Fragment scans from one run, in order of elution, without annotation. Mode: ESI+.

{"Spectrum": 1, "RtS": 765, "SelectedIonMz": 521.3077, "ms2": [[123.042, 0.06], [282.055, 0.07], [299.060, 0.05], [304.304, 0.04], [312.137, 0.04], [409.967, 0.05], [499.017, 0.04], [519.255, 0.05], [519.294, 0.07], [521.309, 1.00]]}

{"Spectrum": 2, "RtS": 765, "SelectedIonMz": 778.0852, "ms2": [[86.096, 0.26], [184.073, 0.81], [285.005, 0.22], [300.061, 0.15], [315.945, 0.14], [693.988, 1.00], [736.047, 0.46], [774.550, 0.14], [774.599, 0.31], [776.561, 0.19]]}

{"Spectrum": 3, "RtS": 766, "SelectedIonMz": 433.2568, "ms2": [[148.078, 0.11], [177.109, 0.11], [184.076, 0.10], [193.076, 0.08], [201.127, 0.09], [214.986, 0.11], [335.097, 0.09], [389.276, 0.16], [431.352, 0.10], [433.258, 1.00]]}

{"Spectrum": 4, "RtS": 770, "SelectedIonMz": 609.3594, "ms2": [[155.034, 0.03], [181.084, 0.04], [271.144, 0.03], [329.164, 0.03], [341.358, 0.03], [357.081, 0.03], [590.572, 0.03], [607.274, 0.03], [607.406, 0.03], [609.359, 1.00]]}

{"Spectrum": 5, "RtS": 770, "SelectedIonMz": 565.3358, "ms2": [[137.135, 0.04], [209.114, 0.03], [281.296, 0.08], [282.276, 0.23], [283.282, 0.04], [299.304, 0.06], [310.309, 0.12], [311.310, 0.07], [563.324, 0.04], [565.336, 1.00]]}

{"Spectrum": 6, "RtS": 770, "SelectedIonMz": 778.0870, "ms2": [[184.076, 0.89], [213.976, 0.18], [281.053, 0.37], [299.061, 0.32], [357.085, 0.20], [429.947, 0.20], [639.580, 0.23], [693.987, 1.00], [736.030, 0.50], [778.096, 0.20]]}

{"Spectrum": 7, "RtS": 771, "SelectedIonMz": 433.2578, "ms2": [[184.076, 0.21], [209.070, 0.12], [256.023, 0.12], [294.125, 0.13], [334.265, 0.14], [389.286, 0.10], [389.738, 0.12], [431.236, 0.14], [431.343, 0.13], [433.256, 1.00]]}

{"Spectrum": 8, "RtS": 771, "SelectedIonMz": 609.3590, "ms2": [[179.067, 0.03], [225.045, 0.03], [243.081, 0.03], [267.161, 0.02], [271.112, 0.05], [365.152, 0.03], [367.355, 0.02], [607.333, 0.03], [607.596, 0.04], [609.361, 1.00]]}

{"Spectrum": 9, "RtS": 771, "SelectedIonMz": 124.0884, "ms2": [[80.060, 0.02], [98.961, 0.02], [105.955, 0.02], [107.064, 0.02], [115.966, 0.42], [116.976, 0.24], [124.088, 1.00]]}

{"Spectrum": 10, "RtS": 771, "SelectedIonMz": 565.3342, "ms2": [[281.292, 0.03], [282.281, 0.23], [283.287, 0.08], [309.331, 0.06], [310.311, 0.22], [311.314, 0.03], [327.336, 0.05], [506.348, 0.04], [563.354, 0.04], [565.333, 1.00]]}

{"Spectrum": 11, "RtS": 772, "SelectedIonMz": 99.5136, "ms2": [[79.000, 0.08], [80.000, 0.10], [83.998, 0.07], [88.006, 0.88], [89.005, 0.48], [94.942, 0.07], [97.011, 1.00], [98.009, 0.25]]}

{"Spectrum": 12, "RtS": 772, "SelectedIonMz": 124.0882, "ms2": [[83.047, 0.03], [83.061, 0.03], [84.947, 0.05], [98.961, 0.04], [102.955, 0.04], [105.951, 0.02], [115.966, 0.34], [116.974, 0.27], [119.957, 0.03], [124.088, 1.00]]}

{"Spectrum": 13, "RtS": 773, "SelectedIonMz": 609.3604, "ms2": [[111.116, 0.03], [123.042, 0.05], [235.132, 0.03], [321.172, 0.03], [325.327, 0.04], [359.169, 0.05], [442.884, 0.03], [484.034, 0.03], [502.346, 0.03], [609.362, 1.00]]}

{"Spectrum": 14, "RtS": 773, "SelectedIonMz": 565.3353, "ms2": [[193.082, 0.05], [267.120, 0.05], [281.290, 0.04], [282.282, 0.31], [283.279, 0.05], [284.288, 0.05], [299.305, 0.08], [309.332, 0.06], [310.312, 0.32], [565.336, 1.00]]}

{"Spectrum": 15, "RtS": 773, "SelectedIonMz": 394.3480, "ms2": [[95.085, 0.08], [121.101, 0.09], [134.095, 0.13], [184.071, 0.16], [223.096, 0.08], [251.168, 0.17], [322.263, 0.09], [327.698, 0.08], [379.320, 0.09], [394.347, 1.00]]}

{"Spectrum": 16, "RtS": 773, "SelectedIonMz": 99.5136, "ms2": [[79.001, 0.12], [84.995, 0.03], [88.004, 0.73], [89.004, 0.19], [97.011, 1.00], [98.009, 0.24]]}

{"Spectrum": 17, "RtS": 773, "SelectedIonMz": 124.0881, "ms2": [[83.063, 0.06], [84.947, 0.02], [92.949, 0.01], [95.073, 0.03], [98.962, 0.04], [101.947, 0.02], [102.956, 0.04], [115.965, 0.24], [116.973, 0.23], [124.088, 1.00]]}

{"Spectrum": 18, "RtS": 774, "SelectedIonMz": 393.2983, "ms2": [[181.090, 0.17], [190.102, 0.12], [209.089, 0.15], [303.123, 0.12], [305.210, 0.12], [322.258, 0.12], [379.312, 0.11], [387.945, 0.11], [391.200, 0.15], [393.295, 1.00]]}

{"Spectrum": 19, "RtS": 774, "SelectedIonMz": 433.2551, "ms2": [[136.955, 0.09], [174.998, 0.11], [184.074, 0.15], [187.957, 0.09], [199.044, 0.10], [267.116, 0.09], [361.194, 0.12], [389.790, 0.10], [431.243, 0.12], [433.254, 1.00]]}

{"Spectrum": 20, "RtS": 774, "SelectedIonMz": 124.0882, "ms2": [[98.961, 0.02], [101.948, 0.02], [102.958, 0.04], [105.955, 0.02], [112.942, 0.02], [115.966, 0.24], [116.973, 0.27], [124.088, 1.00]]}

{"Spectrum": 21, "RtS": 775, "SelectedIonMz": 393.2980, "ms2": [[130.162, 0.15], [134.095, 0.18], [149.026, 0.22], [173.004, 0.16], [183.066, 0.19], [227.880, 0.14], [279.122, 0.18], [339.247, 0.16], [391.164, 0.21], [393.294, 1.00]]}

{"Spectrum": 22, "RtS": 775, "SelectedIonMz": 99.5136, "ms2": [[78.999, 0.11], [79.998, 0.06], [83.998, 0.05], [88.006, 0.60], [88.989, 0.03], [89.003, 0.16], [92.951, 0.03], [93.948, 0.04], [97.010, 1.00], [98.008, 0.37]]}

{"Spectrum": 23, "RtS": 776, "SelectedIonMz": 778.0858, "ms2": [[184.075, 0.75], [281.056, 0.15], [355.065, 0.14], [371.099, 0.38], [372.107, 0.15], [639.569, 0.17], [693.996, 1.00], [736.037, 0.23], [776.570, 0.18], [778.087, 0.30]]}

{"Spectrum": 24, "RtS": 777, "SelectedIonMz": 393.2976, "ms2": [[97.103, 0.16], [107.967, 0.23], [134.094, 0.15], [166.014, 0.14], [223.985, 0.12], [237.071, 0.13], [337.129, 0.12], [355.814, 0.13], [391.313, 0.15], [393.300, 1.00]]}

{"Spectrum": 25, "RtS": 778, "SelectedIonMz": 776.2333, "ms2": [[184.074, 0.77], [225.042, 0.42], [285.011, 0.40], [299.064, 0.47], [355.071, 0.78], [356.071, 0.43], [359.029, 0.29], [371.103, 1.00], [445.120, 0.43], [503.110, 0.28]]}

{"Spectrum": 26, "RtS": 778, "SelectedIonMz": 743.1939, "ms2": [[149.046, 0.39], [184.074, 0.36], [281.054, 0.23], [299.061, 0.93], [300.062, 0.37], [355.071, 0.32], [359.028, 0.36], [429.085, 0.25], [503.110, 0.24], [741.436, 1.00]]}

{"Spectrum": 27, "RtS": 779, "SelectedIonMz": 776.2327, "ms2": [[184.074, 0.75], [223.065, 0.34], [225.042, 0.39], [281.050, 0.29], [285.010, 0.42], [299.062, 0.34], [355.074, 0.62], [371.102, 1.00], [372.105, 0.32], [445.123, 0.38]]}

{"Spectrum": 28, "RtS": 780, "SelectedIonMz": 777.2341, "ms2": [[184.076, 1.00], [223.062, 0.30], [299.062, 0.29], [355.070, 0.32], [359.033, 0.44], [371.103, 0.25], [447.116, 0.20], [503.111, 0.30], [693.984, 0.77], [736.029, 0.23]]}

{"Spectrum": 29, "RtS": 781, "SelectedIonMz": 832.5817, "ms2": [[86.098, 0.15], [125.000, 0.13], [146.982, 0.47], [184.074, 1.00], [649.515, 0.12], [650.520, 0.20], [773.506, 0.13], [829.490, 0.42], [830.495, 0.13], [832.581, 0.73]]}

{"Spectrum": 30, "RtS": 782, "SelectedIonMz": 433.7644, "ms2": [[86.096, 0.82], [116.984, 0.53], [159.014, 0.53], [163.018, 0.67], [179.013, 0.67], [184.074, 1.00], [189.005, 0.78], [199.022, 0.62], [225.020, 0.92], [256.061, 0.53]]}

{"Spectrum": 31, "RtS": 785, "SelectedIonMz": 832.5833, "ms2": [[125.002, 0.16], [146.982, 0.52], [184.074, 0.86], [185.077, 0.10], [649.519, 0.58], [650.516, 0.14], [774.510, 0.13], [829.496, 0.21], [830.490, 0.17], [832.576, 1.00]]}

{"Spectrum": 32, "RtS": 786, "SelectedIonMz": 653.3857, "ms2": [[80.948, 0.07], [184.076, 0.07], [184.892, 0.06], [185.885, 0.06], [214.078, 0.07], [218.991, 0.05], [233.232, 0.05], [427.158, 0.05], [515.766, 0.05], [653.382, 1.00]]}

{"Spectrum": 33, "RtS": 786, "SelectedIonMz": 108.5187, "ms2": [[80.932, 0.12], [88.005, 0.15], [89.008, 0.22], [97.011, 0.32], [97.981, 0.13], [98.013, 1.00]]}

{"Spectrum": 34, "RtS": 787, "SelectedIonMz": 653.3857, "ms2": [[127.039, 0.06], [139.037, 0.07], [161.020, 0.06], [244.837, 0.06], [332.812, 0.05], [416.068, 0.05], [461.848, 0.09], [481.751, 0.06], [507.719, 0.06], [653.392, 1.00]]}

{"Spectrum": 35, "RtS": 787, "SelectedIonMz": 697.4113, "ms2": [[209.078, 0.06], [243.126, 0.07], [327.110, 0.07], [419.181, 0.07], [579.538, 0.07], [641.570, 0.07], [650.695, 0.10], [685.151, 0.11], [695.630, 0.07], [697.414, 1.00]]}

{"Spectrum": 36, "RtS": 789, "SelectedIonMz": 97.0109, "ms2": [[79.000, 0.14], [86.006, 0.11], [88.005, 0.46], [89.000, 0.11], [95.015, 0.12], [97.013, 1.00]]}

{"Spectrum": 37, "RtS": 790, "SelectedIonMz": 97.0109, "ms2": [[83.998, 0.08], [88.006, 0.90], [97.011, 1.00]]}

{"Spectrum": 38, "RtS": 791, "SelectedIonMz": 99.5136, "ms2": [[79.000, 0.16], [79.997, 0.04], [83.998, 0.05], [84.996, 0.03], [88.005, 0.66], [89.004, 0.34], [93.003, 0.04], [93.999, 0.02], [97.011, 1.00], [98.009, 0.52]]}

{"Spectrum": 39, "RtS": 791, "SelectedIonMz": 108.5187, "ms2": [[79.001, 0.70], [83.975, 0.12], [86.028, 0.12], [88.005, 0.22], [88.997, 0.10], [96.012, 0.22], [97.012, 0.31], [97.035, 0.11], [98.014, 1.00], [106.015, 0.14]]}

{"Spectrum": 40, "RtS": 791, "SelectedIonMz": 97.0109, "ms2": [[83.941, 0.05], [83.999, 0.10], [86.009, 0.11], [88.005, 0.66], [90.007, 0.08], [94.001, 0.09], [97.012, 1.00]]}

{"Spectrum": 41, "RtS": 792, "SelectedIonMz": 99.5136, "ms2": [[79.001, 0.14], [79.998, 0.08], [88.005, 0.68], [89.003, 0.37], [97.011, 1.00], [98.009, 0.46]]}

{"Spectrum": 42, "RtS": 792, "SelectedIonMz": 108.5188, "ms2": [[79.998, 0.07], [80.942, 0.10], [88.007, 0.52], [89.003, 0.06], [97.009, 0.28], [98.014, 1.00], [106.016, 0.26]]}

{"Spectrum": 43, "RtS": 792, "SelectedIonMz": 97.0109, "ms2": [[88.006, 0.37], [93.002, 0.05], [97.011, 1.00]]}

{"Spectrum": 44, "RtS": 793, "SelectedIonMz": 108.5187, "ms2": [[79.000, 0.07], [80.942, 0.16], [85.010, 0.07], [87.004, 0.08], [88.005, 0.40], [96.013, 0.13], [97.010, 0.33], [98.015, 1.00], [98.957, 0.11], [106.015, 0.13]]}

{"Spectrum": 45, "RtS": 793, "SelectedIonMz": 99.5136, "ms2": [[79.000, 0.26], [79.999, 0.04], [83.999, 0.08], [84.996, 0.03], [88.006, 0.73], [89.004, 0.38], [90.002, 0.02], [94.002, 0.04], [97.011, 1.00], [98.009, 0.46]]}

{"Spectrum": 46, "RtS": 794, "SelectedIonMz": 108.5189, "ms2": [[75.947, 0.11], [80.941, 0.13], [85.948, 0.12], [87.007, 0.17], [88.006, 0.69], [89.011, 0.24], [95.002, 0.19], [97.010, 0.52], [98.015, 1.00], [106.016, 0.38]]}

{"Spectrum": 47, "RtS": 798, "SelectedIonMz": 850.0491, "ms2": [[196.062, 0.10], [216.954, 0.12], [295.965, 0.09], [326.378, 0.09], [439.999, 0.09], [533.327, 0.09], [675.979, 0.22], [693.997, 0.09], [807.998, 1.00], [850.039, 0.21]]}

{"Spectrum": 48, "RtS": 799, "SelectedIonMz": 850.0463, "ms2": [[216.013, 0.07], [319.935, 0.07], [431.944, 0.12], [543.967, 0.12], [558.241, 0.07], [675.980, 0.08], [786.456, 0.06], [808.003, 1.00], [808.995, 0.25], [850.043, 0.16]]}

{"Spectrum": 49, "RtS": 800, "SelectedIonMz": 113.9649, "ms2": [[81.997, 0.18], [90.003, 0.17], [90.949, 0.23], [91.003, 1.00], [92.001, 0.30], [99.007, 0.15], [100.008, 0.30], [102.010, 0.15], [108.013, 0.19], [113.965, 0.65]]}

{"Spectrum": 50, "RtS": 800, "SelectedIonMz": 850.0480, "ms2": [[161.031, 0.06], [211.934, 0.06], [236.971, 0.12], [245.940, 0.09], [248.915, 0.09], [655.972, 0.06], [733.926, 0.07], [808.001, 1.00], [809.001, 0.15], [850.036, 0.16]]}

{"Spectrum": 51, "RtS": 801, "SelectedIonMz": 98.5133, "ms2": [[77.999, 0.12], [79.002, 0.16], [82.998, 0.05], [86.010, 0.07], [87.006, 1.00], [88.006, 0.32], [90.948, 0.06], [93.003, 0.04], [96.010, 0.74], [97.010, 0.66]]}

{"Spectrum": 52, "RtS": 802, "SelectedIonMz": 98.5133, "ms2": [[78.000, 0.22], [79.000, 0.10], [87.006, 1.00], [88.005, 0.32], [88.022, 0.05], [88.955, 0.02], [89.003, 0.04], [95.013, 0.04], [96.010, 0.83], [97.011, 0.39]]}

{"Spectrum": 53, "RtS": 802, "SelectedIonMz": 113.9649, "ms2": [[90.001, 0.10], [90.949, 0.48], [91.002, 0.25], [92.001, 0.09], [99.007, 0.16], [100.007, 0.15], [108.011, 0.07], [108.961, 0.08], [109.012, 0.08], [113.965, 1.00]]}

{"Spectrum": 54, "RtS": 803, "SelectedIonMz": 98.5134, "ms2": [[77.999, 0.24], [79.000, 0.06], [82.997, 0.06], [86.008, 0.06], [87.006, 1.00], [87.036, 0.03], [88.007, 0.15], [92.952, 0.04], [96.010, 0.77], [97.011, 0.29]]}

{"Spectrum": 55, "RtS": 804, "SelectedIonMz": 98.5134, "ms2": [[78.001, 0.16], [82.997, 0.07], [83.998, 0.05], [86.008, 0.08], [87.005, 1.00], [87.092, 0.04], [88.005, 0.21], [90.947, 0.04], [96.010, 0.76], [97.011, 0.55]]}

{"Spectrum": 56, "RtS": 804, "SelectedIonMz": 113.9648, "ms2": [[90.949, 0.25], [91.003, 0.14], [92.001, 0.04], [99.007, 0.13], [100.009, 0.11], [100.030, 0.05], [100.945, 0.08], [103.011, 0.07], [108.960, 0.09], [113.965, 1.00]]}

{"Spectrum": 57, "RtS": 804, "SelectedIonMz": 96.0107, "ms2": [[83.996, 0.24], [85.005, 0.24], [87.010, 0.18], [93.000, 0.70], [93.021, 0.13], [96.012, 1.00]]}

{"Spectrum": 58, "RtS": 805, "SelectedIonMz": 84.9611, "ms2": [[84.960, 1.00]]}

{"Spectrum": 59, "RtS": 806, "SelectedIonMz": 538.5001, "ms2": [[95.013, 0.15], [99.047, 0.10], [413.934, 0.10], [437.932, 0.09], [494.280, 0.12], [498.486, 0.54], [501.361, 0.10], [507.497, 1.00], [516.498, 0.17], [519.010, 0.11]]}

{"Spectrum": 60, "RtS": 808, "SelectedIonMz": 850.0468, "ms2": [[214.922, 0.07], [227.921, 0.08], [247.932, 0.06], [431.953, 0.07], [675.988, 0.17], [734.964, 0.06], [807.995, 1.00], [808.085, 0.06], [808.999, 0.14], [850.057, 0.11]]}

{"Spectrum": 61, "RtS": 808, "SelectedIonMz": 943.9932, "ms2": [[81.046, 0.19], [220.911, 0.20], [366.245, 0.21], [621.675, 0.21], [742.238, 0.20], [772.528, 0.20], [802.137, 0.20], [857.284, 0.21], [871.564, 0.23], [943.985, 1.00]]}

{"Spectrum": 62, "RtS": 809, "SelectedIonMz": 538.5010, "ms2": [[232.926, 0.07], [251.954, 0.09], [395.482, 0.08], [433.949, 0.09], [457.800, 0.08], [482.117, 0.08], [482.796, 0.07], [498.485, 0.56], [507.499, 1.00], [507.996, 0.15]]}

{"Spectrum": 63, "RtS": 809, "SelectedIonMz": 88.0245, "ms2": [[76.002, 0.13], [77.002, 0.20], [78.001, 0.56], [81.939, 0.16], [82.997, 0.12], [86.008, 1.00]]}

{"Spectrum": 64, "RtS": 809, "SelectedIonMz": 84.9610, "ms2": [[84.960, 1.00], [85.010, 0.02]]}

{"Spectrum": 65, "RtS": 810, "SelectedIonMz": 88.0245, "ms2": [[77.005, 0.17], [77.018, 0.10], [78.000, 0.87], [78.028, 0.04], [79.023, 0.13], [81.943, 0.12], [82.000, 0.19], [82.998, 0.22], [84.014, 0.16], [86.008, 1.00]]}

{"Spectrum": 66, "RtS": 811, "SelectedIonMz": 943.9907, "ms2": [[174.903, 0.12], [210.930, 0.10], [250.935, 0.12], [257.027, 0.11], [633.934, 0.10], [687.116, 0.12], [767.046, 0.09], [802.508, 0.09], [845.653, 0.09], [943.996, 1.00]]}

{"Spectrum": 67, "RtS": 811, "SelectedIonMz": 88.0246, "ms2": [[75.012, 0.22], [76.001, 0.15], [77.003, 0.38], [77.999, 0.72], [78.039, 0.11], [79.001, 0.16], [82.997, 0.31], [86.009, 1.00], [86.105, 0.04]]}

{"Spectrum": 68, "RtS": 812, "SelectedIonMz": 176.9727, "ms2": [[84.962, 0.22], [97.067, 0.10], [128.950, 0.13], [131.002, 1.00], [135.929, 0.15], [145.929, 0.11], [149.016, 0.50], [158.963, 0.09], [162.971, 0.12], [167.023, 0.17]]}

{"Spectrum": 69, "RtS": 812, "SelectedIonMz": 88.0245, "ms2": [[78.000, 0.46], [82.981, 0.13], [82.999, 0.22], [86.007, 1.00]]}

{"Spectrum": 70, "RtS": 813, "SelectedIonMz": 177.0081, "ms2": [[84.960, 0.70], [119.055, 0.14], [128.953, 0.18], [131.003, 0.87], [140.953, 0.12], [149.012, 0.70], [153.937, 0.30], [159.956, 0.14], [167.027, 0.47], [177.008, 1.00]]}

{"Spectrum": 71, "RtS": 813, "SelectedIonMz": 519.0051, "ms2": [[150.968, 0.49], [214.924, 0.27], [429.032, 0.22], [438.201, 0.22], [443.781, 0.20], [449.717, 0.21], [451.792, 0.20], [498.495, 1.00], [507.493, 0.50], [508.006, 0.24]]}

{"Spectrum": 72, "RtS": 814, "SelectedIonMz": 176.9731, "ms2": [[116.992, 0.33], [128.951, 0.40], [131.003, 1.00], [134.964, 0.26], [142.984, 0.28], [149.014, 0.65], [153.935, 0.38], [153.971, 0.28], [167.024, 0.50], [176.975, 0.25]]}

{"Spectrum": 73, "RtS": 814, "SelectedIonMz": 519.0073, "ms2": [[206.930, 0.10], [240.909, 0.08], [390.052, 0.08], [451.490, 0.18], [467.346, 0.08], [480.488, 0.11], [498.491, 0.33], [498.996, 0.23], [507.501, 1.00], [508.000, 0.25]]}

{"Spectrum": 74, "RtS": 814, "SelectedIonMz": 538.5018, "ms2": [[175.031, 0.10], [395.484, 0.10], [406.990, 0.11], [453.947, 0.09], [498.495, 0.86], [507.498, 1.00], [508.012, 0.14], [509.995, 0.10], [516.505, 0.14], [519.495, 0.09]]}

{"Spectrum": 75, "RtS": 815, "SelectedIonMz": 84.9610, "ms2": [[75.011, 0.20], [82.979, 0.06], [84.960, 1.00]]}

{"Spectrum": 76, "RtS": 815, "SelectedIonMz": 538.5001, "ms2": [[188.916, 0.20], [212.913, 0.19], [339.938, 0.17], [363.878, 0.18], [414.258, 0.20], [453.945, 0.18], [498.492, 1.00], [507.495, 0.83], [507.995, 0.26], [510.011, 0.19]]}

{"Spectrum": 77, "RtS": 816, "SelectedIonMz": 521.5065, "ms2": [[168.973, 0.18], [250.941, 0.21], [442.295, 0.19], [458.819, 0.19], [480.477, 0.38], [498.493, 1.00], [498.982, 0.23], [507.500, 0.81], [507.995, 0.35], [516.503, 0.24]]}

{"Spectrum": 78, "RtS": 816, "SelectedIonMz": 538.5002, "ms2": [[206.932, 0.14], [214.914, 0.13], [232.934, 0.14], [269.301, 0.11], [301.874, 0.13], [475.912, 0.14], [482.280, 0.12], [498.489, 0.47], [498.996, 0.16], [507.497, 1.00]]}

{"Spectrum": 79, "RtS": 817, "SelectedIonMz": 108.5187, "ms2": [[78.001, 0.18], [82.996, 0.06], [86.008, 0.16], [87.005, 1.00], [87.037, 0.03], [93.020, 0.09], [95.016, 0.07], [96.010, 0.55], [97.000, 0.03], [99.949, 0.10]]}

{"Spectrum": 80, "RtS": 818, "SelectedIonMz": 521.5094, "ms2": [[214.921, 0.14], [441.951, 0.15], [455.294, 0.12], [489.516, 0.11], [498.493, 0.45], [499.490, 0.14], [507.500, 1.00], [507.998, 0.35], [509.476, 0.13], [519.006, 0.14]]}

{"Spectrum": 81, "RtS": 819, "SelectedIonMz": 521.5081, "ms2": [[210.925, 0.09], [282.846, 0.08], [351.790, 0.13], [442.710, 0.08], [451.500, 0.18], [498.493, 0.42], [498.991, 0.14], [499.500, 0.08], [507.501, 1.00], [508.498, 0.10]]}

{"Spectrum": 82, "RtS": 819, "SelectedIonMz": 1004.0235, "ms2": [[140.918, 0.09], [250.938, 0.14], [313.835, 0.08], [411.172, 0.09], [674.930, 0.09], [864.284, 0.08], [921.997, 0.11], [943.919, 0.08], [943.991, 1.00], [944.992, 0.25]]}

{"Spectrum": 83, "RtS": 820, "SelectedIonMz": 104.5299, "ms2": [[80.991, 0.06], [81.015, 0.14], [84.961, 0.15], [87.004, 0.10], [88.004, 0.17], [90.022, 1.00], [98.978, 0.16], [99.026, 0.38], [99.132, 0.07], [101.027, 0.17]]}

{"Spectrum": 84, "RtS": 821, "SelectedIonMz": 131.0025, "ms2": [[86.095, 0.24], [88.015, 0.27], [89.942, 0.27], [90.904, 0.74], [97.010, 0.22], [103.956, 0.47], [119.015, 0.49], [121.966, 1.00], [122.020, 0.37], [131.000, 0.24]]}

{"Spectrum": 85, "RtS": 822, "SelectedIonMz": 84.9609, "ms2": [[84.018, 0.15], [84.047, 0.10], [84.960, 1.00], [85.028, 0.08]]}

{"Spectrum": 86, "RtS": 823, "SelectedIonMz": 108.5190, "ms2": [[77.003, 0.08], [78.000, 0.17], [81.999, 0.06], [82.999, 0.13], [86.008, 0.25], [87.005, 1.00], [95.015, 0.15], [96.011, 0.45], [98.017, 0.07], [106.032, 0.05]]}

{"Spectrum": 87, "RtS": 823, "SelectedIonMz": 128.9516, "ms2": [[86.020, 0.04], [86.960, 0.04], [88.955, 0.09], [96.030, 0.05], [105.030, 0.06], [106.984, 0.04], [115.945, 0.07], [118.946, 0.04], [125.962, 0.05], [128.952, 1.00]]}

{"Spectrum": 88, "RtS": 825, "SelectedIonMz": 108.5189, "ms2": [[78.000, 0.33], [85.009, 0.05], [86.011, 0.11], [87.005, 1.00], [88.009, 0.04], [95.014, 0.19], [96.011, 0.54], [97.000, 0.04], [99.947, 0.06], [105.027, 0.04]]}

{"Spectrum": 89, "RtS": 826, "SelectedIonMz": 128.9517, "ms2": [[88.026, 0.05], [88.953, 0.08], [88.972, 0.08], [97.021, 0.04], [97.932, 0.05], [100.958, 0.05], [100.994, 0.05], [106.970, 0.06], [108.019, 0.06], [128.953, 1.00]]}

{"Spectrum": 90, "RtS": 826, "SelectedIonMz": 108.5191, "ms2": [[78.001, 0.09], [82.998, 0.09], [86.008, 0.15], [87.005, 1.00], [95.016, 0.09], [96.010, 0.35], [97.028, 0.08], [98.018, 0.04], [99.951, 0.05], [104.038, 0.03]]}

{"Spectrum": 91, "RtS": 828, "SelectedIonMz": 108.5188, "ms2": [[77.002, 0.11], [78.000, 0.41], [82.999, 0.06], [86.007, 0.20], [87.006, 1.00], [88.008, 0.07], [89.941, 0.05], [90.953, 0.05], [95.014, 0.16], [96.010, 0.66]]}

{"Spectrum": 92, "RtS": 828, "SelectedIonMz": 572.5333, "ms2": [[112.990, 0.22], [131.005, 0.41], [188.920, 0.26], [274.800, 0.18], [428.892, 0.19], [469.445, 0.20], [478.248, 0.18], [519.812, 0.18], [526.507, 1.00], [527.008, 0.27]]}

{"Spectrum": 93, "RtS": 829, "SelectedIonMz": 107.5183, "ms2": [[82.982, 0.16], [84.014, 0.08], [85.019, 0.11], [86.008, 0.22], [87.005, 0.22], [89.945, 0.15], [93.022, 1.00], [95.012, 0.40], [96.011, 0.17], [98.995, 0.09]]}

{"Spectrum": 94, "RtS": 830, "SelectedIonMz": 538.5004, "ms2": [[292.785, 0.13], [299.926, 0.13], [318.824, 0.11], [340.926, 0.12], [395.480, 0.16], [471.555, 0.13], [480.456, 0.13], [498.493, 0.90], [507.497, 1.00], [510.502, 0.12]]}

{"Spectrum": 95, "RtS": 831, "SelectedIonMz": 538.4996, "ms2": [[206.925, 0.23], [249.002, 0.23], [363.285, 0.23], [382.881, 0.19], [409.234, 0.26], [411.414, 0.23], [448.856, 0.19], [498.495, 1.00], [498.996, 0.20], [507.497, 0.91]]}

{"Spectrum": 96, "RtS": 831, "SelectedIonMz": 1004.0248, "ms2": [[168.949, 0.09], [447.692, 0.07], [646.741, 0.07], [677.960, 0.09], [689.637, 0.07], [800.165, 0.07], [858.539, 0.07], [943.986, 1.00], [945.000, 0.26], [945.995, 0.11]]}

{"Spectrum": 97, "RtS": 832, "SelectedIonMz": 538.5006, "ms2": [[247.936, 0.22], [272.842, 0.21], [293.880, 0.19], [336.344, 0.17], [451.491, 0.32], [489.993, 0.18], [495.936, 0.18], [498.495, 0.87], [507.497, 1.00], [508.000, 0.49]]}

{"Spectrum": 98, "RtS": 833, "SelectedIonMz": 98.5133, "ms2": [[78.000, 0.31], [79.003, 0.05], [82.997, 0.03], [86.008, 0.04], [87.005, 1.00], [88.008, 0.05], [96.010, 0.62], [97.011, 0.13]]}

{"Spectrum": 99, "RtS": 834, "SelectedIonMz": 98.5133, "ms2": [[78.000, 0.29], [86.005, 0.05], [87.006, 1.00], [88.005, 0.09], [89.946, 0.04], [90.949, 0.08], [95.014, 0.05], [95.028, 0.06], [96.010, 0.37], [97.011, 0.12]]}

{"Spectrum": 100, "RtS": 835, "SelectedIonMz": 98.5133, "ms2": [[78.000, 0.14], [81.937, 0.03], [83.000, 0.04], [86.007, 0.03], [86.019, 0.04], [87.006, 1.00], [88.008, 0.06], [90.947, 0.02], [96.011, 0.75], [97.004, 0.05]]}

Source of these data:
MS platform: maXis 4G
Run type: blank
Study: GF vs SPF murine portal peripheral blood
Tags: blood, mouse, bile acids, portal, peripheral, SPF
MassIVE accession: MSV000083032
